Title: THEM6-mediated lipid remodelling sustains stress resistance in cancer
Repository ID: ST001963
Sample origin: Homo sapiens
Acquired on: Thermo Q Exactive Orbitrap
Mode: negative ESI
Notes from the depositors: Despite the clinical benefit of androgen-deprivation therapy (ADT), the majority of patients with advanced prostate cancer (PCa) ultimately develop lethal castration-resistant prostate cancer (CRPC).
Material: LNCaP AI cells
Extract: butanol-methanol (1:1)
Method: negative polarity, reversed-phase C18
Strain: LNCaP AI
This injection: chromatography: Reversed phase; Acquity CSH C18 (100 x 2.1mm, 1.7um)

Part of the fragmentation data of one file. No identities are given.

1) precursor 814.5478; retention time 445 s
m/z       Abund
96.9697   100
78.9588   28

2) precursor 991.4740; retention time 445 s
m/z       Abund
281.2486  100
773.5409  51
78.9589   6
282.2531  5
459.2219  5
225.0396  4
89.9572   4
227.9395  4

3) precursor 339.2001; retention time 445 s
m/z       Abund
339.2001  100
222.8279  3
73.9028   3

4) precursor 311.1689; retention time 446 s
m/z       Abund
311.1693  100
183.0118  2
149.0975  2
111.0299  1
105.0507  1
100.0159  1

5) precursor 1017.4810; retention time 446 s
m/z       Abund
216.9284  100
198.9184  81
96.9697   51
307.2649  19
78.9588   17
799.5471  14
281.2483  5
450.7349  4
217.9486  4
107.9073  4

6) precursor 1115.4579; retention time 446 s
m/z       Abund
216.9286  100
198.9180  61
96.9696   40
78.9588   18
314.9056  14
281.2485  4
307.2643  4

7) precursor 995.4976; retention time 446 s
m/z       Abund
96.9697   100
799.5419  40
78.9589   27
687.5483  17
194.9466  11
176.9360  10

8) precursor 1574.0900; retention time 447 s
m/z       Abund
281.2488  100
773.5369  42
307.2644  40
799.5483  38

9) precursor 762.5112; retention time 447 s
m/z       Abund
281.2495  100
301.2167  70
269.2484  31
282.2516  18
270.2523  16
257.2281  12
195.9832  10
327.3248  10
718.9632  9
158.1533  9
431.5166  9
397.1592  8
402.3535  8
90.9253   7
72.9206   7
101.9323  7

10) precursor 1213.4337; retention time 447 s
m/z       Abund
216.9287  100
198.9180  53
96.9696   38
314.9047  20
919.5009  7
194.9468  7
318.8775  6
837.2975  5
878.0934  5
176.9372  4
147.9111  4

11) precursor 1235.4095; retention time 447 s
m/z       Abund
318.8766  100
336.8881  96
300.8669  92
216.9285  32
198.9183  22
96.9697   11
373.9344  6
494.1952  6
543.0902  6
257.7545  6
167.8645  5
91.0028   5

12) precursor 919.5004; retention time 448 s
m/z       Abund
198.9182  100
96.9696   82
216.9287  72
78.9587   31

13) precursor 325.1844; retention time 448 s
m/z       Abund
325.1846  100
183.0112  2
84.9688   1
300.2601  1
262.7614  1
322.1492  1
87.0700   1
97.0152   1

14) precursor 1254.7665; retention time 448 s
m/z       Abund
586.5081  100
833.0794  97
505.1292  85
312.7124  78
133.9198  74

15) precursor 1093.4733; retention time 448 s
m/z       Abund
96.9696   100
799.5459  84
78.9588   46
194.9469  19
592.4221  10
185.8316  9
121.9536  8

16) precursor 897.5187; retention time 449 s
m/z       Abund
96.9697   100
78.9588   22
799.5443  18
307.2646  12
687.5466  11
281.2488  11
176.9361  9
194.9468  6

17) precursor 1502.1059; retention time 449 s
m/z       Abund
799.5430  100
687.5442  69
281.2488  9
616.4728  8
870.8000  6
1102.4318 6
715.2834  6
168.0432  5
118.8370  5
155.6466  4
161.9771  4
295.9638  4
155.6229  4
159.5081  4

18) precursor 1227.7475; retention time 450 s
m/z       Abund
969.6219  100
915.6025  52
221.1537  38
426.7532  26
196.7801  25
612.9014  24
247.8475  22

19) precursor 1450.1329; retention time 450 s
m/z       Abund
687.5458  100
168.0433  14

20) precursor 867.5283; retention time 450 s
m/z       Abund
96.9696   100
164.9571  62
78.9586   19

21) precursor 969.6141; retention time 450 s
m/z       Abund
969.6243  100
751.4456  41
205.1592  33
533.2794  30
71.0135   25
95.0138   24
545.0380  22
539.0424  21
241.7925  21
76.9707   20
607.0233  20
79.0898   17

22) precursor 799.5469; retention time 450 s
m/z       Abund
96.9696   100
281.2487  45
307.2646  45
78.9588   27
799.5504  10
687.5460  8

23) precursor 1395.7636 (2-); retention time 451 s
m/z       Abund
799.5412  100
194.9466  43
800.5416  34
687.5468  21
564.2873  7
545.4523  6
357.5974  6
324.8306  6
444.6444  6
302.2759  5
280.4876  4

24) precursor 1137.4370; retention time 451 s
m/z       Abund
318.8775  100
300.8667  87
336.8888  57
216.9293  33
198.9180  13
78.9589   11
766.1715  11
522.5009  10
425.6920  9
153.2016  9
466.4460  9
98.1120   8

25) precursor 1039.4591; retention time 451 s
m/z       Abund
300.8667  100
318.8770  54
198.9191  23
216.9285  23
336.8857  22
96.9695   13
883.9243  13
543.4484  13
805.9457  12
517.9901  12
585.9673  11
108.8622  11
83.0498   10
160.8139  10

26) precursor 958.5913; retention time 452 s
m/z       Abund
96.9696   100
78.9588   33

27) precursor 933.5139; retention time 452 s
m/z       Abund
835.5401  100
241.0122  32
281.2477  27
255.2321  14
96.9600   10
144.0531  8
166.1808  6
66.0701   6

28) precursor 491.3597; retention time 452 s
m/z       Abund
473.1882  100
175.6594  18
91.3242   18
107.3343  17
117.3153  16
86.0728   15
78.9904   15

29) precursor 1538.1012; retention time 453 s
m/z       Abund
835.5406  100
255.2329  14
241.0117  14
281.2498  10
616.3233  8
988.9602  8
152.3145  8
282.0103  7
247.4544  7
195.2365  6
258.1629  6
127.8544  6
111.2924  6

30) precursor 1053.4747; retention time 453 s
m/z       Abund
835.5402  100
281.2488  10
241.0121  8
255.2341  6
152.9960  5
355.1208  5
114.1140  5
273.7904  5
281.8325  4
182.9559  4

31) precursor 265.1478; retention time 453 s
m/z       Abund
265.1482  100
96.9601   29
252.9096  1
209.8390  1
63.0395   1

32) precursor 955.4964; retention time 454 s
m/z       Abund
835.5348  100
281.2481  37
241.0108  32
255.2327  18
253.2183  12
152.9956  11
78.9586   11
816.5027  9
454.0739  8
224.7798  7
130.8223  7

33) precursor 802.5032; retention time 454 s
m/z       Abund
96.9696   100
78.9588   28
282.2527  7
308.2676  6
281.2487  5
309.2715  4

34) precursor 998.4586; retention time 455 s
m/z       Abund
96.9697   100
78.9588   26
176.9360  23
194.9466  23
802.5034  9

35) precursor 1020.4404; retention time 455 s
m/z       Abund
216.9283  100
198.9182  55
96.9695   37
78.9587   25
176.9358  8
952.5099  5
314.9055  5
569.5038  5
194.9481  5
117.1552  4

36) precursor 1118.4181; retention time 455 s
m/z       Abund
216.9287  100
198.9181  58
96.9697   30
314.9058  18
78.9587   14
296.8946  4

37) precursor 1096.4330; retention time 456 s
m/z       Abund
96.9696   100
194.9467  49
78.9587   36
176.9365  31
802.5055  16
405.7737  9
239.0736  8
349.7102  8
538.0826  8

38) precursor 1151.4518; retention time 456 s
m/z       Abund
835.5375  100
216.9274  17
1143.6257 13
744.1618  13
451.7773  12
96.9694   12
114.9587  11

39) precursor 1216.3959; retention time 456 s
m/z       Abund
216.9285  100
198.9177  42
314.9069  13
96.9696   11
194.9469  8
176.9363  7
707.4628  7
1084.8582 7
578.8266  7
220.7520  5
218.9155  5
105.0099  5

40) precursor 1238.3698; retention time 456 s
m/z       Abund
336.8887  100
318.8768  94
300.8671  88
216.9290  45
96.9700   14
829.9777  12
439.8440  11
339.9570  10
761.7017  10
355.9856  9
154.9597  9

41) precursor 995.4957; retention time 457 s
m/z       Abund
96.9697   100
799.5397  39
78.9586   22
687.5520  7
194.9464  7
116.9073  6
117.8487  6
449.6996  6
926.7059  6
79.9043   5
148.1112  5

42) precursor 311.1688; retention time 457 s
m/z       Abund
311.1690  100
183.0123  2
159.0373  1
300.9542  1

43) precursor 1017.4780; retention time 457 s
m/z       Abund
216.9286  100
198.9184  67
96.9695   54
721.6872  11
728.5693  11
833.8195  11
179.9443  11
410.4118  10
466.8091  10
466.8878  10
299.9320  10
496.2229  10
195.8903  9
97.0827   9

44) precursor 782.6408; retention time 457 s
m/z       Abund
722.6193  100
168.0434  73
78.9587   30
691.4125  4
288.3184  4

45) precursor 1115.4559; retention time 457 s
m/z       Abund
216.9288  100
198.9184  56
96.9695   45
1086.7136 10
78.9588   9
563.9334  9
135.1301  8
292.7176  8
181.1038  7

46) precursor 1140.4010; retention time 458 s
m/z       Abund
318.8761  100
300.8662  62
336.8860  24
928.0364  20
96.9695   19
186.9829  18
198.9198  18
216.9284  17
1054.4310 15
754.6348  15
117.8447  12

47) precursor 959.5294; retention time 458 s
m/z       Abund
861.5472  100
281.2494  92
96.9599   48
96.9696   23
350.6684  15
78.9587   14
481.7806  14
91.0977   14
134.1688  12
197.1968  12
81.8897   11

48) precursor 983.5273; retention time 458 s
m/z       Abund
885.5508  100
303.2323  56
283.2656  44
96.9601   28
241.0120  21
542.9365  15
470.1920  15
613.3428  14
581.3092  14
712.1489  13
387.9037  12
148.1859  12
88.9586   11
136.0457  11

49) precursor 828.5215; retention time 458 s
m/z       Abund
96.9697   100
78.9587   28

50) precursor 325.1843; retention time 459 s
m/z       Abund
325.1845  100
183.0122  3
175.0968  1
209.9632  1
51.9884   1

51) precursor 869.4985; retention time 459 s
m/z       Abund
305.2490  100
771.5193  45
255.2331  33
96.9600   16
152.9958  5

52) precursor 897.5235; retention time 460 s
m/z       Abund
96.9697   100
281.2491  91
307.2654  87
799.5502  59
96.9603   51
78.9587   22
687.5481  9
309.2777  9
279.2341  8
736.1696  6
868.0948  6
602.7518  6
511.2477  6
127.0451  5
621.8760  5
72.9416   5

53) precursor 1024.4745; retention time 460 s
m/z       Abund
96.9696   100
78.9588   29
194.9473  23
176.9357  21
828.5209  8

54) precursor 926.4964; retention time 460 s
m/z       Abund
96.9696   100
78.9588   27
176.9360  21
194.9469  12

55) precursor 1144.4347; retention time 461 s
m/z       Abund
216.9286  100
198.9178  44
96.9694   32
314.9056  12
296.8933  4
176.9361  4

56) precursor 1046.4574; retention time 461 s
m/z       Abund
216.9285  100
198.9182  68
96.9697   41
78.9587   18
176.9361  6
314.9045  4

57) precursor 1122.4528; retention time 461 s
m/z       Abund
96.9697   100
194.9465  35
176.9362  28
78.9588   21
828.5211  20
806.9343  5
315.9196  5
317.0052  4

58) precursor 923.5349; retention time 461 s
m/z       Abund
96.9696   100
307.2644  50
96.9602   22
825.5638  21
78.9588   13
530.0290  7
194.9451  6
548.9930  6
183.1252  6

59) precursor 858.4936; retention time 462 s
m/z       Abund
255.2325  100
673.4857  69
152.9956  52
281.2484  43
391.2251  36
760.5162  26
78.9587   22
409.2366  21
417.2430  10
96.9699   5
543.4258  5
814.8255  5
503.9342  5
238.9985  5
95.0101   5
675.7336  5
237.2192  5
506.8521  5

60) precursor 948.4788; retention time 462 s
m/z       Abund
198.9178  100
96.9697   88
216.9281  74
78.9587   37
787.5147  9
209.7883  8
531.7331  8
302.0256  8
285.3177  8

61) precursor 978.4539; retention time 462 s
m/z       Abund
782.4974  100
255.2326  83
760.5201  58
673.4862  50
152.9962  49
391.2248  47
281.2494  41
409.2358  15
814.0733  13
805.2731  12
106.0563  12
509.6716  11
370.1224  11
434.0553  11
78.9586   11
334.3431  10
75.0351   9

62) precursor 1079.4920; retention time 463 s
m/z       Abund
861.5510  100
488.7091  14
277.9860  13
952.7227  13
264.7508  12
175.8500  11
74.9316   11
99.0416   11
268.0187  11
124.8944  11
77.9663   11

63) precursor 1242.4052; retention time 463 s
m/z       Abund
216.9285  100
198.9185  41
314.9062  23
96.9697   17
194.9466  4

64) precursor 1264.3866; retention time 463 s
m/z       Abund
318.8765  100
336.8887  85
300.8666  78
216.9284  38
198.9182  13
630.6579  9
285.7156  8
1052.9515 7
562.9113  7
431.9100  6
151.8320  6

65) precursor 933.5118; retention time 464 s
m/z       Abund
835.5381  100
253.2171  41
283.2654  32
96.9602   32
241.0120  26
152.9961  10
419.2548  7
223.0010  7
581.3080  6
836.5427  5
633.2719  5
101.8550  4
456.9817  4

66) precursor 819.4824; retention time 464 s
m/z       Abund
255.2329  100
721.5054  45
227.2012  14
152.9962  6

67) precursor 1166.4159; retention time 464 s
m/z       Abund
300.8664  100
318.8764  90
336.8877  59
216.9285  42
96.9696   20
198.9180  20
924.5178  14
678.3874  13
558.2098  12
466.1061  12

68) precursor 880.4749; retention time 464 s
m/z       Abund
255.2334  100
152.9957  71
782.4944  68
281.2496  58
673.4860  48
391.2259  43
78.9588   23
760.5159  16
96.9695   13
253.2156  12
91.0860   12
417.2420  11
232.9221  10

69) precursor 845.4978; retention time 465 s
m/z       Abund
281.2490  100
747.5211  46
255.2334  35
96.9601   8
152.9961  8

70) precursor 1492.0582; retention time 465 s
m/z       Abund
255.2325  100
673.4889  93
760.5199  61
391.2255  41
152.9957  21
281.2477  19
1487.4006 15
277.0392  12
254.3047  11
201.9988  10
113.9824  10

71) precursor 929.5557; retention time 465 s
m/z       Abund
171.0067  100
78.9588   71
281.2488  57
283.2644  49
929.5545  44
152.9961  20
96.9697   17
701.5061  14
419.2541  12
459.2976  12
436.1442  11
86.1186   11
321.2401  9

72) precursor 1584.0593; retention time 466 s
m/z       Abund
835.5399  100
836.5424  81
283.2645  27
241.0120  25
253.2180  24
581.3085  9
419.2597  6
254.2205  6
960.6100  6
837.5532  5
1264.6769 5
284.2683  5
420.2626  5
372.2798  4
152.9956  4

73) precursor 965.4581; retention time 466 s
m/z       Abund
747.5201  100
281.2490  97
255.2331  34
152.9957  5

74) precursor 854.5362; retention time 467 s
m/z       Abund
96.9696   100
78.9588   27
